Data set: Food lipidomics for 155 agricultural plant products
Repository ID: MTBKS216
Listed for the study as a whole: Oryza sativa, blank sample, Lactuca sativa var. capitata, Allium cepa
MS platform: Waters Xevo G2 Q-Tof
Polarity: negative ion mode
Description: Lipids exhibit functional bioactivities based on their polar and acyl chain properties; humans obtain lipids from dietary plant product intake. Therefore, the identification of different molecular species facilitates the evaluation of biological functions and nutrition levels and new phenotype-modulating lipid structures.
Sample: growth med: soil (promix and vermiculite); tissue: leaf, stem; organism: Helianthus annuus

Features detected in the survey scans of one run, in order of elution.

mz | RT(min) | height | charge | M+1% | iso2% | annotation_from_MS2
178.8408 | 0.13 | 1.3e3 | - | - | - |
109.0378 | 0.17 | 8.4e2 | - | - | - |
180.8373 | 0.18 | 9.3e2 | - | - | - |
146.9647 | 0.23 | 7.7e2 | - | - | - |
162.9386 | 0.23 | 9.0e2 | - | - | - |
134.0469 | 0.25 | 8.6e2 | - | - | - |
393.1545 | 0.27 | 1.0e4 | 1 | 15 | - |
249.1093 | 0.27 | 1.7e3 | - | - | - |
112.9868 | 0.27 | 1.5e3 | - | - | - |
153.0183 | 0.27 | 1.4e3 | - | - | - |
407.1369 | 0.27 | 9.8e2 | - | - | - |
128.9581 | 0.27 | 8.5e2 | - | - | - |
421.1491 | 0.30 | 1.5e5 | 1 | 25 | - |
231.1017 | 0.30 | 2.1e4 | 1 | 18 | - |
275.0920 | 0.30 | 1.8e4 | 1 | 14 | - |
245.0809 | 0.30 | 6.6e3 | 1 | 17 | - |
465.1732 | 0.30 | 6.0e3 | - | - | - |
375.1456 | 0.30 | 3.9e3 | 1 | 22 | - |
257.0806 | 0.30 | 3.4e3 | - | - | - |
293.1025 | 0.30 | 2.7e3 | - | - | - |
213.0928 | 0.30 | 1.9e3 | - | - | - |
201.0903 | 0.30 | 1.8e3 | - | - | - |
459.1699 | 0.30 | 1.2e3 | - | - | - |
203.0696 | 0.30 | 9.6e2 | - | - | - |
233.1169 | 0.34 | 5.4e4 | 1 | 16 | - |
423.1629 | 0.34 | 2.7e4 | 1 | 18 | - |
438.1393 | 0.34 | 1.4e4 | - | - | - |
215.1058 | 0.34 | 8.8e3 | 1 | 15 | - |
247.0974 | 0.34 | 7.4e3 | 1 | 15 | - |
259.0961 | 0.34 | 5.7e3 | - | - | - |
329.0645 | 0.34 | 5.4e3 | - | - | - |
435.1638 | 0.34 | 4.5e3 | 1 | 23 | - |
273.0430 | 0.34 | 4.3e3 | - | - | - |
425.1784 | 0.34 | 2.9e3 | 1 | 21 | - |
346.0630 | 0.34 | 1.4e3 | 1 | 21 | - |
475.1939 | 0.34 | 1.3e3 | - | - | - |
285.0762 | 0.34 | 1.2e3 | - | - | - |
313.0700 | 0.34 | 9.4e2 | - | - | - |
377.1597 | 0.37 | 6.3e4 | 1 | 22 | 7 |
411.1209 | 0.37 | 3.7e4 | 1 | 22 | 36 |
277.1072 | 0.37 | 3.1e4 | 1 | 16 | - |
359.0765 | 0.37 | 1.6e4 | 1 | 19 | 5 | C18H15O8-
178.8420 | 0.37 | 3.2e3 | - | - | - |
176.8423 | 0.37 | 2.1e3 | - | - | - |
180.8390 | 0.37 | 1.4e3 | - | - | - |
299.0919 | 0.40 | 9.8e3 | - | - | - |
227.1282 | 0.40 | 1.7e3 | - | - | - |
425.2517 | 0.40 | 1.5e3 | - | - | - |
134.8636 | 0.40 | 1.4e3 | - | - | - |
797.3017 | 0.40 | 8.4e2 | - | - | - |
132.8685 | 0.40 | 8.0e2 | - | - | - |
343.0814 | 0.43 | 2.7e4 | - | - | - | C18H15O7-
373.0923 | 0.43 | 2.0e3 | - | - | - |
787.2647 | 0.47 | 1.9e3 | - | - | - |
328.0560 | 0.47 | 9.0e2 | - | - | - |
815.2971 | 0.48 | 1.1e3 | - | - | - |
787.2735 | 0.49 | 2.3e3 | - | - | - |
213.1497 | 0.49 | 1.0e3 | - | - | - |
789.2802 | 0.50 | 1.4e3 | 1 | 44 | 33 |
814.2950 | 0.51 | 1.5e3 | - | - | - |
753.3138 | 0.53 | 1.2e3 | - | - | - |
361.1665 | 0.54 | 8.0e2 | - | - | - |
248.1410 | 0.55 | 2.2e3 | 1 | 24 | - |
816.3047 | 0.56 | 1.5e3 | - | - | - |
335.2250 | 0.61 | 8.0e2 | - | - | - |
753.3077 | 0.61 | 1.0e3 | - | - | - |
377.1568 | 0.61 | 8.2e2 | - | - | - |
247.1368 | 0.66 | 7.7e2 | - | - | - |
247.1336 | 0.68 | 8.5e2 | - | - | - |
176.8421 | 0.72 | 9.1e2 | - | - | - |
219.8456 | 0.76 | 8.0e2 | - | - | - |
319.2262 | 0.98 | 1.0e3 | - | - | - |
176.8427 | 1.03 | 1.0e3 | - | - | - |
180.8414 | 1.20 | 8.0e2 | - | - | - |
675.3620 | 1.25 | 9.4e2 | - | - | - |
721.3663 | 1.28 | 1.8e3 | - | - | - |
219.8457 | 1.32 | 9.6e2 | - | - | - |
176.8428 | 1.35 | 1.4e3 | - | - | - |
722.3643 | 1.35 | 1.1e3 | - | - | - |
219.8443 | 1.36 | 8.3e2 | - | - | - |
317.2118 | 1.42 | 2.1e3 | - | - | - |
221.8413 | 1.42 | 7.7e2 | - | - | - |
481.2585 | 1.48 | 8.0e2 | - | - | - |
638.1688 | 1.49 | 9.4e2 | - | - | - |
514.3130 | 1.50 | 1.3e3 | - | - | - |
551.2823 | 1.51 | 1.6e3 | 1 | 29 | - |
559.3123 | 1.58 | 2.1e4 | 1 | 30 | 7 |
513.3072 | 1.58 | 6.6e3 | 1 | 27 | 7 |
576.3041 | 1.58 | 2.6e3 | 1 | 28 | - |
549.2843 | 1.60 | 4.3e3 | 1 | 38 | - |
277.2177 | 1.60 | 1.7e3 | 1 | 19 | - |
158.9756 | 1.60 | 8.8e2 | - | - | - |
476.2786 | 1.64 | 1.7e3 | - | - | - |
100.9325 | 1.67 | 1.2e3 | - | - | - |
219.8453 | 1.67 | 8.0e2 | - | - | - |
219.8414 | 1.69 | 8.2e2 | - | - | - |
476.2798 | 1.71 | 1.2e3 | - | - | - |
180.8406 | 1.71 | 7.9e2 | - | - | - |
485.2816 | 1.80 | 1.4e4 | 1 | 35 | 8 |
423.3126 | 1.84 | 1.1e3 | - | - | - |
561.3282 | 1.89 | 1.8e3 | - | - | - |
365.2725 | 1.89 | 1.0e3 | - | - | - |
999.5543 | 1.91 | 9.8e2 | 1 | 52 | 21 |
452.2809 | 1.92 | 1.4e3 | - | - | - |
219.8449 | 1.98 | 8.1e2 | - | - | - |
219.8433 | 2.04 | 8.5e2 | - | - | - |
915.4939 | 2.06 | 1.1e3 | - | - | - |
219.8477 | 2.07 | 8.8e2 | - | - | - |
437.3252 | 2.07 | 5.2e3 | 1 | 31 | 5 |
821.5027 | 2.14 | 1.8e3 | 1 | 52 | - |
819.4913 | 2.15 | 1.0e3 | 1 | 34 | - |
493.2949 | 2.16 | 1.3e3 | - | - | - |
695.4638 | 2.16 | 8.4e2 | - | - | - |
610.3715 | 2.16 | 8.6e3 | 1 | 37 | 7 |
837.4981 | 2.16 | 1.1e3 | 1 | 75 | - |
550.3492 | 2.17 | 1.2e3 | - | - | - |
560.0974 | 2.21 | 7.8e2 | 1 | 26 | 97 |
399.2534 | 2.22 | 1.7e4 | 1 | 32 | - |
178.8395 | 2.22 | 1.7e3 | - | - | - |
178.8416 | 2.24 | 1.5e3 | - | - | - |
407.2812 | 2.25 | 1.1e3 | 1 | 27 | - |
401.2691 | 2.29 | 1.6e3 | - | - | - |
393.3007 | 2.31 | 6.4e3 | 1 | 27 | - |
743.4134 | 2.33 | 1.1e3 | 1 | 39 | 42 |
770.4425 | 2.33 | 1.3e3 | - | - | - |
753.4436 | 2.34 | 4.9e3 | 1 | 63 | - |
219.8458 | 2.36 | 9.9e2 | - | - | - |
180.8386 | 2.37 | 8.0e2 | - | - | - |
277.2170 | 2.38 | 1.2e3 | - | - | - |
765.4424 | 2.39 | 1.6e3 | 1 | 51 | - |
495.3286 | 2.41 | 7.8e2 | 1 | 51 | - |
495.3357 | 2.41 | 1.2e3 | 1 | 34 | - |
645.4154 | 2.43 | 3.0e3 | - | - | - |
869.4785 | 2.43 | 1.1e3 | - | - | - |
853.4789 | 2.44 | 1.3e3 | - | - | - |
176.8445 | 2.45 | 8.8e2 | - | - | - |
409.2949 | 2.48 | 3.7e3 | - | - | - |
343.2859 | 2.48 | 2.7e3 | - | - | - |
176.8427 | 2.48 | 1.2e3 | - | - | - |
410.3007 | 2.49 | 1.4e3 | - | - | - |
465.3233 | 2.50 | 1.4e3 | 1 | 29 | - |
407.3158 | 2.52 | 3.3e3 | 1 | 24 | - |
401.2710 | 2.52 | 1.0e3 | - | - | - |
645.4217 | 2.54 | 1.2e3 | - | - | - |
180.8433 | 2.54 | 8.3e2 | - | - | - |
671.4643 | 2.54 | 9.6e2 | - | - | - |
299.2581 | 2.56 | 3.2e3 | 1 | 19 | - |
523.3635 | 2.57 | 3.0e3 | 1 | 43 | - |
300.2595 | 2.57 | 7.9e2 | - | - | - |
301.2168 | 2.59 | 1.6e4 | 1 | 20 | 2 |
479.3363 | 2.59 | 1.4e3 | - | - | - |
100.9334 | 2.59 | 1.2e3 | - | - | - |
365.2687 | 2.60 | 4.8e3 | 1 | 18 | 5 |
785.4492 | 2.61 | 1.1e3 | 1 | 52 | - |
841.4833 | 2.61 | 9.9e2 | 1 | 38 | - |
785.4705 | 2.61 | 1.1e3 | - | - | - |
403.2838 | 2.62 | 8.2e2 | - | - | - |
851.5160 | 2.63 | 1.4e3 | - | - | - |
784.4646 | 2.63 | 8.0e2 | - | - | - |
178.8414 | 2.63 | 1.7e3 | - | - | - |
279.2341 | 2.66 | 1.0e3 | 1 | 23 | - |
301.2171 | 2.69 | 1.5e4 | 1 | 23 | - |
423.3101 | 2.70 | 1.3e3 | - | - | - |
967.5642 | 2.71 | 3.5e3 | 1 | 51 | 18 |
997.5755 | 2.71 | 1.6e3 | 1 | 70 | 38 |
1014.5692 | 2.71 | 1.2e3 | 1 | 46 | - |
158.9765 | 2.71 | 1.2e3 | - | - | - |
949.5480 | 2.71 | 8.3e2 | - | - | - |
987.5526 | 2.71 | 7.9e2 | - | - | - |
479.3375 | 2.73 | 2.4e4 | 1 | 32 | - |
515.3158 | 2.73 | 1.9e3 | - | - | - |
1003.5409 | 2.73 | 1.4e3 | - | - | - |
951.5652 | 2.73 | 1.1e3 | - | - | - |
421.3321 | 2.74 | 7.6e3 | 1 | 37 | - |
847.4893 | 2.78 | 2.0e3 | 1 | 73 | 35 |
773.4579 | 2.78 | 1.2e3 | - | - | - |
757.4691 | 2.78 | 9.4e2 | 1 | 43 | - |
831.4929 | 2.79 | 1.9e3 | 1 | 50 | 26 |
760.4744 | 2.79 | 1.3e3 | 1 | 40 | - |
313.2761 | 2.80 | 9.8e2 | - | - | - |
449.3274 | 2.81 | 3.5e3 | 1 | 37 | - |
379.2859 | 2.83 | 1.7e3 | 1 | 40 | - |
379.2811 | 2.83 | 2.0e3 | 1 | 34 | - |
695.4657 | 2.84 | 9.0e2 | - | - | - |
109.0406 | 2.84 | 7.8e2 | - | - | - |
523.3618 | 2.85 | 1.7e3 | - | - | - |
944.5889 | 2.88 | 1.0e3 | - | - | - |
759.4820 | 2.88 | 8.9e2 | - | - | - |
856.5300 | 2.89 | 4.0e3 | - | - | - |
255.2325 | 2.89 | 1.5e3 | 1 | 27 | - |
671.4612 | 2.90 | 7.7e2 | - | - | - |
857.5373 | 2.90 | 1.8e3 | - | - | - |
437.3257 | 2.92 | 2.4e3 | 1 | 35 | - |
493.3521 | 2.93 | 6.4e3 | 1 | 30 | 9 |
841.4896 | 2.94 | 2.9e3 | 1 | 48 | 44 |
868.5016 | 2.94 | 1.4e3 | - | - | - |
851.5126 | 2.94 | 8.2e3 | 1 | 63 | 22 |
805.5106 | 2.94 | 6.2e3 | 1 | 50 | 13 |
903.4789 | 2.94 | 1.3e3 | 1 | 47 | - |
966.5072 | 2.94 | 9.3e2 | 1 | 37 | - |
789.5161 | 2.96 | 3.2e3 | 1 | 37 | 20 |
790.5154 | 2.96 | 1.5e3 | 1 | 42 | - |
291.1996 | 2.96 | 8.0e2 | - | - | - |
835.5177 | 2.97 | 7.5e3 | 1 | 50 | 18 |
787.4973 | 2.97 | 2.9e3 | 1 | 51 | - |
825.4910 | 2.97 | 2.6e3 | 1 | 41 | 44 |
505.3502 | 2.98 | 8.4e2 | - | - | - |
100.9331 | 2.99 | 1.4e3 | - | - | - |
833.5025 | 2.99 | 1.1e3 | - | - | - |
568.3407 | 2.99 | 8.6e2 | - | - | - |
506.3649 | 2.99 | 8.5e2 | - | - | - |
887.4776 | 2.99 | 7.7e2 | - | - | - |
327.2899 | 3.00 | 4.6e3 | 1 | 22 | - |
507.3695 | 3.00 | 2.0e3 | - | - | - |
463.3437 | 3.00 | 1.2e3 | - | - | - |
158.9749 | 3.01 | 1.4e3 | - | - | - |
176.8432 | 3.03 | 1.0e3 | - | - | - |
393.2999 | 3.03 | 1.2e4 | 1 | 32 | 6 |
456.2928 | 3.03 | 9.7e2 | - | - | - |
859.5557 | 3.07 | 3.1e3 | 1 | 36 | - |
769.4507 | 3.08 | 1.8e3 | 1 | 40 | - |
842.5466 | 3.09 | 8.2e2 | 1 | 61 | - |
860.5491 | 3.09 | 8.0e2 | - | - | - |
858.5485 | 3.09 | 6.1e3 | - | - | - |
449.3638 | 3.12 | 1.8e3 | 1 | 32 | - |
507.3692 | 3.13 | 2.0e4 | 1 | 31 | 7 | C30H51O6-
543.3461 | 3.13 | 1.9e3 | 1 | 25 | - |
734.4721 | 3.13 | 8.0e2 | 1 | 57 | 45 |
619.4214 | 3.16 | 7.4e3 | 1 | 40 | - |
837.4822 | 3.19 | 1.4e5 | 1 | 51 | 21 |
477.3554 | 3.19 | 1.6e3 | - | - | - |
936.4553 | 3.19 | 1.0e3 | - | - | - |
853.4845 | 3.22 | 3.3e3 | 1 | 43 | - |
834.5517 | 3.23 | 6.3e3 | 1 | 61 | 19 |
818.5530 | 3.24 | 1.0e3 | - | - | - |
607.4225 | 3.27 | 4.9e3 | 1 | 46 | - |
349.2742 | 3.29 | 4.8e3 | 1 | 26 | - |
619.4213 | 3.30 | 1.2e4 | 1 | 41 | - |
813.4832 | 3.30 | 5.3e3 | 1 | 43 | 18 |
609.3936 | 3.30 | 2.1e3 | - | - | - |
736.4932 | 3.31 | 6.6e3 | 1 | 39 | 11 | C41H72NO8P [M-H]-
824.5476 | 3.32 | 9.2e2 | - | - | - |
521.3882 | 3.32 | 9.1e2 | 1 | 42 | - |
765.4756 | 3.33 | 2.7e3 | 1 | 58 | - |
829.4869 | 3.33 | 1.2e3 | - | - | - |
283.2634 | 3.34 | 1.4e3 | - | - | - |
671.4687 | 3.34 | 9.4e2 | - | - | - |
801.4857 | 3.36 | 2.9e3 | 1 | 50 | 15 |
937.4684 | 3.36 | 1.1e3 | - | - | - |
839.4998 | 3.38 | 4.8e4 | 1 | 53 | - |
848.5694 | 3.38 | 1.2e3 | 1 | 55 | - |
621.4374 | 3.39 | 2.3e4 | 1 | 40 | 7 |
855.5048 | 3.41 | 6.8e3 | 1 | 47 | 14 | C45H77O13P [M-H]-
463.3425 | 3.41 | 4.2e3 | - | - | - |
611.4101 | 3.41 | 2.6e3 | 1 | 39 | 52 |
865.5153 | 3.45 | 3.3e3 | 1 | 49 | 22 |
738.5071 | 3.46 | 1.3e4 | 1 | 52 | 8 | C41H74NO8P [M-H]-
705.4491 | 3.48 | 4.8e3 | 1 | 47 | - |
767.4848 | 3.48 | 9.4e2 | - | - | - |
363.2896 | 3.48 | 7.8e2 | - | - | - |
815.4992 | 3.49 | 1.7e5 | 1 | 53 | 21 |
981.5799 | 3.52 | 1.8e5 | 1 | 60 | 22 |
935.5746 | 3.52 | 1.6e4 | - | - | - |
1557.9713 | 3.52 | 9.3e3 | - | - | - |
995.5955 | 3.52 | 5.0e3 | 1 | 66 | - |
937.5838 | 3.52 | 3.4e3 | - | - | - |
741.4720 | 3.55 | 6.5e4 | 1 | 42 | - |
831.5043 | 3.55 | 1.4e4 | 1 | 43 | - | C43H77O13P [M-H]-
842.5178 | 3.55 | 4.2e3 | 1 | 38 | - |
822.5279 | 3.59 | 5.4e4 | 1 | 49 | - | PC 36:6, C44H76NO8P [M+HCOO]-
1486.9710 | 3.59 | 2.1e3 | - | - | - |
1487.9793 | 3.62 | 1.1e4 | 1 | 88 | - |
734.4756 | 3.62 | 1.1e4 | 1 | 42 | - | PE 36:6, C41H70NO8P [M-H]-
1521.0072 | 3.62 | 1.4e3 | - | - | - |
355.3226 | 3.62 | 1.0e3 | - | - | - |
743.4854 | 3.64 | 8.5e4 | 1 | 45 | 12 |
1490.9992 | 3.64 | 1.6e3 | - | - | - |
843.4083 | 3.64 | 1.5e3 | - | - | - |
707.4659 | 3.66 | 8.9e3 | 1 | 20 | - | C40H68O8P-
777.5552 | 3.66 | 4.8e3 | - | - | - |
1475.0417 | 3.66 | 4.4e3 | - | - | - |
793.5258 | 3.66 | 9.3e2 | - | - | - |
817.5131 | 3.69 | 3.2e4 | 1 | 44 | - |
1551.0576 | 3.69 | 1.1e3 | - | - | - |
833.5173 | 3.72 | 5.7e4 | 1 | 48 | 16 | PI 34:2, C43H79O13P [M-H]-
983.5920 | 3.72 | 2.0e4 | 1 | 53 | - |
937.5867 | 3.72 | 1.8e3 | - | - | - |
841.4512 | 3.72 | 1.6e3 | - | - | - |
811.4829 | 3.74 | 1.6e3 | - | - | - |
819.5259 | 3.77 | 6.3e5 | 1 | 50 | 16 |
773.5226 | 3.77 | 1.1e4 | - | - | - |
1596.0617 | 3.77 | 6.4e3 | - | - | - |
1549.0501 | 3.77 | 4.2e3 | - | - | - |
836.5171 | 3.77 | 4.0e3 | 1 | 59 | - |
1600.0729 | 3.77 | 2.5e3 | - | - | - |
859.5404 | 3.77 | 2.0e3 | - | - | - |
158.9746 | 3.77 | 9.3e2 | - | - | - |
745.5016 | 3.81 | 3.2e4 | 1 | 47 | - | PG 34:2, C40H75O10P [M-H]-
824.5438 | 3.81 | 2.0e4 | 1 | 44 | - | PC 36:5, C44H78NO8P [M+HCOO]-
736.4911 | 3.81 | 1.5e4 | 1 | 45 | 13 | PE 36:5, C41H72NO8P [M-H]-
1520.0268 | 3.81 | 9.1e3 | - | - | - |
843.5293 | 3.81 | 7.2e3 | - | - | - |
793.5138 | 3.81 | 4.0e3 | 1 | 59 | - |
1492.0072 | 3.81 | 1.6e3 | - | - | - |
845.5332 | 3.81 | 1.4e3 | - | - | - |
683.4644 | 3.84 | 4.8e3 | 1 | 46 | - |
959.5928 | 3.87 | 6.0e4 | 1 | 56 | 20 |
719.4869 | 3.87 | 9.0e3 | 1 | 43 | - | C38H73O10P [M-H]-
795.5250 | 3.87 | 3.6e3 | - | - | - |
1461.0554 | 3.87 | 2.3e3 | - | - | - |
760.5567 | 3.90 | 1.7e4 | 1 | 46 | - |
985.6080 | 3.90 | 7.9e3 | 1 | 54 | - |
715.5550 | 3.90 | 3.5e3 | - | - | - |
750.5289 | 3.90 | 2.0e3 | - | - | - |
874.5325 | 3.90 | 1.6e3 | - | - | - |
800.5428 | 3.94 | 5.0e4 | 1 | 53 | 14 | PC 34:3, C42H78NO8P [M+HCOO]-
721.5024 | 3.94 | 2.0e4 | 1 | 21 | - | PG 32:0, C38H75O10P [M-H]-
771.5097 | 3.94 | 1.4e3 | - | - | - |
741.5237 | 3.94 | 8.1e2 | - | - | - |
821.5397 | 3.97 | 6.9e4 | 1 | 51 | 15 |
712.4915 | 3.97 | 2.4e4 | 1 | 40 | - | PE 34:3, C39H72NO8P [M-H]-
383.3518 | 3.97 | 4.7e3 | 1 | 33 | - |
1490.0281 | 3.97 | 2.1e3 | - | - | - |
775.5376 | 3.97 | 1.7e3 | 1 | 34 | - |
838.5367 | 3.97 | 1.6e3 | - | - | - |
826.5583 | 4.00 | 2.4e4 | 1 | 54 | 15 |
687.4916 | 4.00 | 1.0e3 | - | - | - |
747.5175 | 4.04 | 1.6e4 | 1 | 40 | 12 | PG 34:1, C40H77O10P [M-H]-
739.5105 | 4.04 | 8.1e3 | - | - | - |
685.4787 | 4.04 | 7.6e3 | - | - | - |
861.5462 | 4.04 | 3.2e3 | 1 | 54 | - |
767.5267 | 4.04 | 1.5e3 | 1 | 18 | - |
961.6070 | 4.07 | 1.4e4 | - | - | - |
963.6170 | 4.07 | 2.6e3 | - | - | - |
915.6040 | 4.07 | 1.5e3 | - | - | - |
847.5557 | 4.10 | 2.5e3 | - | - | - |
711.4930 | 4.10 | 9.8e2 | - | - | - |
773.5294 | 4.13 | 1.5e3 | 1 | 46 | - |
797.5396 | 4.14 | 1.9e4 | 1 | 45 | 17 |
742.5364 | 4.14 | 2.5e3 | 1 | 45 | 14 |
787.5092 | 4.14 | 9.8e2 | - | - | - |
802.5585 | 4.16 | 5.2e4 | 1 | 57 | 15 |
1560.1130 | 4.16 | 1.4e3 | 1 | 99 | 65 |
1467.0403 | 4.18 | 1.7e3 | - | - | - |
1472.0724 | 4.18 | 1.7e3 | 1 | 93 | 42 |
816.5539 | 4.18 | 8.5e2 | - | - | - |
714.5068 | 4.20 | 4.8e4 | 1 | 46 | 10 | PE 34:2, C39H74NO8P [M-H]-
747.5154 | 4.20 | 4.4e3 | 1 | 52 | - |
1430.0245 | 4.20 | 1.5e3 | 1 | 137 | 39 |
823.5560 | 4.22 | 1.4e4 | 1 | 56 | - |
987.6262 | 4.22 | 3.6e3 | 1 | 65 | - |
1493.0612 | 4.22 | 2.6e3 | 1 | 102 | 62 |
840.5537 | 4.22 | 1.7e3 | - | - | - |
813.5303 | 4.22 | 1.4e3 | - | - | - |
815.5378 | 4.22 | 9.2e2 | - | - | - |
828.5752 | 4.26 | 8.8e3 | 1 | 54 | 15 |
740.5237 | 4.28 | 3.8e3 | - | - | - |
749.5343 | 4.31 | 1.5e4 | 1 | 50 | - | PG 34:0, C40H79O10P [M-H]-
963.6222 | 4.31 | 9.9e2 | - | - | - |
849.5725 | 4.31 | 9.7e2 | - | - | - |
180.8403 | 4.32 | 1.1e3 | - | - | - |
839.5474 | 4.32 | 9.4e2 | - | - | - |
473.3651 | 4.32 | 8.0e2 | - | - | - |
178.8417 | 4.34 | 2.3e3 | - | - | - |
176.8439 | 4.34 | 1.3e3 | - | - | - |
792.5348 | 4.34 | 8.2e2 | - | - | - |
775.5430 | 4.36 | 1.1e3 | - | - | - |
795.5591 | 4.36 | 7.9e2 | - | - | - |
789.5241 | 4.37 | 3.0e3 | 1 | 45 | 40 |
816.5554 | 4.37 | 2.2e3 | 1 | 41 | 57 |
766.5402 | 4.37 | 1.0e3 | 1 | 61 | - |
695.4611 | 4.37 | 7.8e2 | - | - | - |
799.5575 | 4.38 | 1.1e4 | 1 | 57 | 18 |
789.5355 | 4.38 | 2.1e3 | 1 | 62 | 55 |
817.5594 | 4.38 | 1.2e3 | - | - | - |
728.5247 | 4.40 | 1.1e3 | 1 | 45 | - |
411.3847 | 4.41 | 5.6e3 | 1 | 24 | - |
713.5047 | 4.41 | 9.2e2 | - | - | - |
1318.8955 | 4.42 | 1.8e3 | - | - | - |
989.6438 | 4.42 | 1.6e3 | - | - | - |
941.4834 | 4.44 | 1.6e3 | - | - | - |
931.4849 | 4.44 | 1.5e3 | - | - | - |
1317.8965 | 4.44 | 1.2e3 | - | - | - |
968.5094 | 4.45 | 4.0e3 | 1 | 61 | 34 |
951.7340 | 4.45 | 1.9e3 | 1 | 45 | - |
951.5117 | 4.47 | 3.1e5 | 1 | 75 | 44 |
965.5269 | 4.47 | 7.9e3 | 1 | 65 | 55 |
1003.4763 | 4.47 | 1.8e3 | - | - | - |
942.4972 | 4.49 | 1.1e3 | - | - | - |
1065.4898 | 4.51 | 3.7e3 | 1 | 88 | 52 |
989.5419 | 4.51 | 1.7e3 | - | - | - |
942.4881 | 4.51 | 1.2e3 | - | - | - |
990.5342 | 4.52 | 1.8e3 | 1 | 88 | - |
503.4132 | 4.53 | 1.0e3 | - | - | - |
825.5708 | 4.55 | 2.8e3 | 1 | 75 | 25 |
946.6752 | 4.56 | 1.8e3 | 1 | 49 | 17 |
804.5740 | 4.56 | 5.0e3 | 1 | 53 | 15 |
842.5772 | 4.56 | 1.1e3 | - | - | - |
1011.5303 | 4.58 | 2.3e3 | 1 | 101 | 53 |
742.5386 | 4.60 | 6.7e3 | 1 | 37 | 14 |
